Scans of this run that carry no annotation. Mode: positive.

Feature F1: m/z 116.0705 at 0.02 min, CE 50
70.0650(100)
116.0705(23)

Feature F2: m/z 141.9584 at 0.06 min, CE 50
70.0650(100)
96.0805(41)
118.9671(9)

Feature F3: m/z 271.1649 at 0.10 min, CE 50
60.9505(65)
83.0786(85)
83.1324(77)
94.0473(76)
125.2052(65)
228.4295(100)

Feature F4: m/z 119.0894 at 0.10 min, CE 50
68.8234(38)
73.0842(100)
74.7739(38)
76.9850(44)
101.0416(39)
107.3197(44)

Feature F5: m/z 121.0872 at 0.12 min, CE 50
56.0496(30)
57.0335(22)
57.0525(22)
74.0785(77)
104.0576(49)
104.0708(24)
121.0841(100)

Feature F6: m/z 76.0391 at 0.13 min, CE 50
43.9528(35)
76.0395(100)

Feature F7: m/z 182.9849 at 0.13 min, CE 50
56.9420(75)
57.9149(68)
70.0652(98)
72.0808(100)
91.9654(65)
176.2029(67)

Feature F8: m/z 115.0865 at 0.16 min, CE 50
49.4816(5)
51.8885(4)
53.2048(5)
60.7529(4)
70.0650(100)
91.8091(4)
115.0870(7)

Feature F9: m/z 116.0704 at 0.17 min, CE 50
70.0650(100)
116.0705(22)

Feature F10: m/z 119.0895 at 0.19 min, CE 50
42.7159(37)
73.0842(100)
77.7668(32)
106.9901(32)

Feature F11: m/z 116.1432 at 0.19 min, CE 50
70.0650(100)

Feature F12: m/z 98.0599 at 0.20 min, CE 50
70.0651(100)
98.0600(34)

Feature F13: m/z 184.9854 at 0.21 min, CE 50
46.6159(90)
49.8135(93)
62.3145(100)
69.8297(92)
160.5827(95)

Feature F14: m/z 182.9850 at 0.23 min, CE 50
47.0189(58)
61.6151(63)
67.4167(55)
70.0648(91)
72.0808(100)
82.1776(63)

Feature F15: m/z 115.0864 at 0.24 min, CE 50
52.3306(5)
70.0650(100)
84.8141(6)
115.0865(15)

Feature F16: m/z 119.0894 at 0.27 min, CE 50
49.7766(62)
73.0839(100)
81.7777(53)
104.9645(62)

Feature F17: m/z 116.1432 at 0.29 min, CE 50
70.0650(100)

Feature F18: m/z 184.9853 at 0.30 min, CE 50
59.0268(71)
60.5650(84)
64.0065(83)
92.2731(79)
92.9037(100)

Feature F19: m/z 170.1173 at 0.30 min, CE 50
58.0261(92)
65.0607(95)
130.8548(90)
137.1077(100)

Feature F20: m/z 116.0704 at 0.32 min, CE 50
70.0650(100)
116.0705(23)

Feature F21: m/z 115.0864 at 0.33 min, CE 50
70.0650(100)
88.4381(5)

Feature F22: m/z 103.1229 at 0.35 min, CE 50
86.0965(100)

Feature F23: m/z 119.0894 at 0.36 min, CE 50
42.6222(51)
52.3615(43)
52.9486(41)
55.2298(39)
73.0840(100)
111.6504(45)

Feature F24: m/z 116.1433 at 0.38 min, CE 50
70.0650(100)

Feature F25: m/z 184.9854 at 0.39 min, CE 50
46.7535(82)
49.1833(100)
60.1012(85)
78.2972(78)
87.2933(88)
112.2868(84)
143.0273(83)
152.9078(91)
181.4134(90)

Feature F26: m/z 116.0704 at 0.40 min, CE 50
70.0650(100)
116.0706(22)

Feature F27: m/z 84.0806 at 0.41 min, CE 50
56.0493(23)
84.0806(100)

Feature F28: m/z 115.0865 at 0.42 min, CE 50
70.0650(100)
72.9716(7)
83.9882(6)
115.0866(11)

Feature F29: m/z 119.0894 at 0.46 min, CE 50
48.0371(45)
60.9785(58)
73.0843(100)
103.9002(52)

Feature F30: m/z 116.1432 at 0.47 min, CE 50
70.0650(100)

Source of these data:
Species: Escherichia coli
MS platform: Thermo Orbitrap Exploris 240
Strain: clinical isolate
Time: 4 h
Material: culture supernatant
Dose: 4x MIC
Project: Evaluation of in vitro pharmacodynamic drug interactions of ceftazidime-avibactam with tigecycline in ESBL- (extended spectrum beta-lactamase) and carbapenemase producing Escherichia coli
